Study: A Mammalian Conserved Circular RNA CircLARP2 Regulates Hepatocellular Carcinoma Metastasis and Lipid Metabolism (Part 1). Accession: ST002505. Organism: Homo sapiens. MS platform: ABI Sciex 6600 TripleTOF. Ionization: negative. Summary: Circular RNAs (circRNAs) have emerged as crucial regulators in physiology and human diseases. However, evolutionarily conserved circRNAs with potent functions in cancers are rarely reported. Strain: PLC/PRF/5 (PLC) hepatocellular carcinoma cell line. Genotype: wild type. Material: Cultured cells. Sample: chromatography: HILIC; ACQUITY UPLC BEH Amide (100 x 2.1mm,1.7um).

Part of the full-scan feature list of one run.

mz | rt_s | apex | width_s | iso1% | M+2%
1670.8603 | 763 | 2.7e5 | 5 | 117 | -
971.6621 | 763 | 2.5e5 | 7 | 67 | 60
859.2174 | 763 | 2.0e5 | 5 | - | -
799.6049 | 763 | 1.9e5 | 7 | - | -
1737.3763 | 763 | 1.9e5 | 4 | - | -
1426.1873 | 764 | 4.1e5 | 11 | 98 | 39
1700.3358 | 764 | 3.6e5 | 8 | 61 | -
1002.6012 | 764 | 2.7e5 | 6 | - | -
1657.3299 | 764 | 2.4e5 | 6 | 75 | -
799.6158 | 764 | 1.5e5 | 6 | - | -
1515.2246 | 764 | 1.5e5 | 13 | 107 | -
1058.7002 | 765 | 4.2e5 | 9 | 60 | -
850.6539 | 765 | 1.8e5 | 22 | - | -
233.1551 | 765 | 1.7e5 | 21 | - | -
726.6286 | 766 | 3.9e5 | 7 | 34 | -
1567.2582 | 766 | 3.6e5 | 7 | 102 | 59
1778.3790 | 766 | 2.1e5 | 5 | - | -
870.6254 | 767 | 8.6e5 | 18 | - | -
1674.3276 | 767 | 7.9e5 | 5 | - | -
848.6544 | 767 | 6.2e5 | 21 | - | -
1712.3331 | 767 | 5.3e5 | 6 | 91 | 60
831.2198 | 767 | 3.9e5 | 7 | 49 | -
841.6638 | 767 | 3.8e5 | 6 | - | -
1699.3371 | 767 | 3.6e5 | 7 | - | -
872.6247 | 767 | 3.3e5 | 9 | 68 | -
1452.2026 | 767 | 3.3e5 | 10 | 106 | 59
1648.3164 | 767 | 2.7e5 | 7 | 76 | -
1517.2341 | 767 | 2.6e5 | 10 | - | -
1134.7928 | 767 | 2.5e5 | 6 | 70 | -
1042.7461 | 767 | 2.3e5 | 6 | - | -
680.6219 | 767 | 2.2e5 | 6 | - | -
962.6880 | 767 | 1.8e5 | 8 | - | -
1618.3271 | 768 | 1.1e6 | 7 | 101 | 54
639.5231 | 768 | 9.4e5 | 8 | 47 | 11
936.6741 | 768 | 4.5e5 | 10 | 75 | -
945.6438 | 768 | 2.1e5 | 7 | 59 | -
689.5389 | 768 | 1.2e5 | 4 | - | -
961.6215 | 769 | 5.6e5 | 9 | 58 | -
791.6035 | 769 | 1.2e5 | 44 | - | -
821.6349 | 770 | 6.5e5 | 9 | 48 | 37
800.6198 | 770 | 6.2e5 | 11 | 56 | -
826.6369 | 770 | 4.3e5 | 12 | 48 | -
822.5676 | 770 | 3.5e5 | 9 | 57 | -
732.5800 | 770 | 3.0e5 | 19 | - | -
816.5870 | 770 | 2.7e5 | 6 | 47 | -
1686.3166 | 770 | 2.5e5 | 6 | 89 | 64
1108.7769 | 770 | 2.4e5 | 5 | 49 | -
895.6686 | 770 | 1.7e5 | 11 | - | -
788.5850 | 770 | 1.4e5 | 41 | - | -
842.6320 | 770 | 1.3e5 | 5 | - | -
665.5390 | 771 | 8.8e5 | 8 | 45 | 10
716.5624 | 771 | 8.4e5 | 8 | 51 | 10
967.6385 | 771 | 8.1e5 | 8 | 59 | 16
928.6296 | 771 | 6.9e5 | 9 | 49 | 15
871.6284 | 771 | 4.6e5 | 17 | - | -
1029.6097 | 771 | 2.5e5 | 6 | 56 | -
910.6554 | 771 | 1.9e5 | 10 | 57 | -
889.6213 | 771 | 1.9e5 | 6 | 48 | 38
1222.7693 | 771 | 1.7e5 | 5 | - | -
798.5677 | 771 | 1.6e5 | 7 | 59 | -
1035.6258 | 771 | 1.6e5 | 7 | - | -
700.6128 | 771 | 1.4e5 | 5 | - | -
683.5316 | 771 | 1.1e5 | 4 | - | -
1207.8095 | 772 | 5.7e5 | 7 | 75 | 27
954.6456 | 772 | 5.1e5 | 14 | 49 | -
1161.8033 | 772 | 2.8e5 | 8 | 65 | -
797.5925 | 772 | 1.9e5 | 4 | - | -
1006.6998 | 772 | 1.3e5 | 8 | - | -
823.6746 | 772 | 1.3e5 | 11 | - | -
655.5093 | 772 | 1.1e5 | 4 | - | -
760.5168 | 772 | 1.1e5 | 18 | - | -
876.6279 | 772 | 9.9e4 | 6 | 87 | -
1152.7038 | 772 | 9.8e4 | 6 | - | -
1084.7168 | 773 | 5.5e5 | 7 | 66 | -
951.6832 | 773 | 1.7e5 | 11 | 58 | -
652.5911 | 773 | 1.7e5 | 7 | - | -
981.6646 | 773 | 1.5e5 | 10 | - | -
996.6164 | 773 | 1.5e5 | 7 | 50 | -
1022.6324 | 773 | 1.3e5 | 11 | 67 | -
892.6091 | 773 | 9.7e4 | 14 | - | -
1146.7939 | 774 | 2.3e5 | 6 | 77 | -
1260.7861 | 774 | 2.3e5 | 6 | 74 | -
782.6041 | 774 | 1.7e5 | 16 | - | -
766.5795 | 774 | 1.7e5 | 7 | 43 | -
1478.2163 | 774 | 1.4e5 | 8 | 86 | -
807.6362 | 774 | 1.4e5 | 9 | - | -
909.6442 | 774 | 1.3e5 | 16 | - | -
865.6529 | 774 | 1.3e5 | 9 | - | -
626.5757 | 775 | 3.7e5 | 6 | 46 | -
890.6978 | 775 | 3.7e5 | 6 | 50 | 15
1163.7541 | 775 | 3.5e5 | 16 | 86 | 35
757.5929 | 775 | 2.9e5 | 29 | - | -
596.5647 | 775 | 2.6e5 | 7 | 50 | -
810.6058 | 775 | 1.6e5 | 8 | - | -
1009.6281 | 775 | 1.4e5 | 10 | 85 | -
859.1388 | 775 | 1.2e5 | 7 | - | -
849.6518 | 776 | 3.7e5 | 22 | - | -
1739.3495 | 776 | 3.3e5 | 8 | - | -
942.6503 | 776 | 2.1e5 | 12 | - | -
980.6628 | 776 | 1.9e5 | 11 | - | -
858.1602 | 776 | 1.7e5 | 11 | - | -
856.6479 | 776 | 1.3e5 | 15 | - | -
844.6910 | 776 | 1.2e5 | 7 | 65 | -
1039.6464 | 776 | 1.1e5 | 9 | - | -
769.6262 | 778 | 9.9e5 | 7 | 51 | -
1061.6425 | 778 | 4.8e5 | 12 | 55 | 20
1055.6246 | 778 | 4.4e5 | 11 | 58 | -
915.6355 | 778 | 3.7e5 | 15 | 61 | 44
875.6677 | 778 | 2.4e5 | 16 | 60 | -
1123.6128 | 778 | 1.9e5 | 11 | 70 | -
817.6193 | 778 | 1.5e5 | 14 | - | -
1250.7377 | 778 | 1.3e5 | 4 | 57 | -
837.6150 | 778 | 1.1e5 | 6 | - | -
973.6573 | 778 | 1.1e5 | 7 | - | -
1234.7698 | 779 | 1.2e6 | 7 | 71 | 31
1120.7772 | 779 | 1.1e6 | 6 | 64 | 20
810.5665 | 779 | 2.4e5 | 23 | 46 | -
842.6743 | 779 | 1.9e5 | 6 | 54 | -
1296.7382 | 779 | 1.4e5 | 4 | 46 | -
1002.6032 | 779 | 1.2e5 | 11 | - | -
1191.5993 | 779 | 9.9e4 | 7 | - | -
1198.8093 | 780 | 1.1e6 | 7 | 80 | 28
1302.7584 | 780 | 3.0e5 | 7 | 67 | -
1189.7713 | 780 | 2.7e5 | 12 | 66 | 26
1156.7536 | 780 | 2.7e5 | 6 | 77 | 61
983.6228 | 780 | 2.0e5 | 12 | - | -
1266.7948 | 780 | 1.9e5 | 7 | 77 | -
1152.8048 | 780 | 1.9e5 | 6 | 46 | -
776.5479 | 780 | 1.8e5 | 66 | - | -
726.6285 | 780 | 1.7e5 | 17 | - | -
1188.7675 | 780 | 1.5e5 | 5 | - | -
1129.6281 | 780 | 1.5e5 | 10 | - | -
918.6650 | 781 | 6.0e5 | 7 | 61 | -
870.6665 | 781 | 4.7e5 | 13 | - | -
248.9615 | 781 | 3.6e5 | 14 | - | -
310.9320 | 781 | 3.0e5 | 14 | - | -
304.9151 | 781 | 2.3e5 | 16 | - | -
316.9490 | 781 | 2.2e5 | 9 | - | -
650.6115 | 781 | 1.9e5 | 7 | 52 | -
824.6666 | 781 | 1.7e5 | 9 | 61 | -
833.6129 | 781 | 1.7e5 | 15 | - | -
882.6641 | 781 | 1.7e5 | 10 | - | -
378.9195 | 781 | 1.7e5 | 12 | - | -
743.6117 | 781 | 1.4e5 | 7 | - | -
872.5698 | 781 | 1.3e5 | 12 | 48 | -
1008.7158 | 781 | 1.2e5 | 5 | - | -
814.5620 | 781 | 1.1e5 | 6 | - | -
1499.9268 | 781 | 9.4e4 | 7 | 100 | -
678.6074 | 782 | 8.7e5 | 7 | 49 | 19
696.6179 | 782 | 8.4e5 | 8 | 48 | 16
732.5795 | 782 | 7.8e5 | 7 | 48 | 12
1086.7323 | 782 | 4.7e5 | 7 | 74 | 28
746.5720 | 782 | 4.5e5 | 7 | 62 | -
708.6184 | 782 | 4.2e5 | 6 | 46 | -
908.5648 | 782 | 2.0e5 | 13 | - | -
934.5806 | 782 | 1.5e5 | 20 | - | -
1562.9330 | 782 | 1.5e5 | 5 | 99 | -
1154.7197 | 782 | 1.4e5 | 4 | 60 | -
908.6792 | 782 | 1.2e5 | 8 | - | -
686.5888 | 782 | 1.0e5 | 5 | 64 | -
972.7392 | 783 | 7.7e5 | 7 | 65 | 19
840.5770 | 783 | 7.6e5 | 12 | 46 | 18
866.5917 | 783 | 5.7e5 | 19 | 52 | 19
778.5694 | 783 | 3.9e5 | 6 | 59 | -
622.5801 | 783 | 2.1e5 | 7 | 37 | -
746.4956 | 783 | 1.9e5 | 4 | - | -
938.6899 | 783 | 1.7e5 | 21 | - | -
703.6030 | 783 | 1.7e5 | 6 | - | -
953.5939 | 784 | 2.5e5 | 7 | 54 | -
916.6069 | 784 | 2.5e5 | 8 | 73 | -
876.6583 | 784 | 1.8e5 | 4 | - | -
1052.6240 | 784 | 1.8e5 | 7 | - | -
1006.6213 | 784 | 1.5e5 | 7 | - | -
896.6829 | 784 | 1.5e5 | 20 | 87 | -
1477.8810 | 784 | 1.4e5 | 5 | - | -
670.6019 | 784 | 9.8e4 | 4 | - | -
628.5465 | 785 | 1.0e6 | 7 | 37 | 31
990.6519 | 785 | 1.0e6 | 9 | 57 | 18
527.4489 | 785 | 9.9e5 | 7 | 45 | -
1409.8942 | 785 | 5.6e5 | 9 | 92 | 41
946.7258 | 785 | 5.4e5 | 7 | 60 | -
706.5637 | 785 | 4.7e5 | 6 | 45 | -
1732.3422 | 785 | 4.1e5 | 5 | 104 | 58
652.5907 | 785 | 3.4e5 | 7 | 50 | -
936.5821 | 785 | 3.1e5 | 7 | 44 | -
752.5538 | 785 | 3.0e5 | 7 | 51 | -
938.6365 | 785 | 2.9e5 | 8 | 55 | -
1060.7166 | 785 | 2.3e5 | 7 | 70 | -
1608.2812 | 785 | 1.8e5 | 8 | 100 | -
647.6197 | 785 | 1.7e5 | 6 | - | -
720.4816 | 785 | 1.6e5 | 5 | - | -
898.7019 | 786 | 1.2e6 | 7 | 60 | 16
1664.3540 | 786 | 9.1e5 | 5 | 95 | 54
968.6543 | 786 | 5.8e5 | 7 | 67 | 30
893.6866 | 786 | 5.7e5 | 6 | 59 | 26
984.6363 | 786 | 5.0e5 | 6 | 59 | -
1618.3470 | 786 | 3.7e5 | 5 | 90 | -
1737.3546 | 786 | 2.5e5 | 5 | - | -
1582.2643 | 786 | 2.3e5 | 9 | 111 | 64
1058.6398 | 786 | 1.9e5 | 10 | - | -
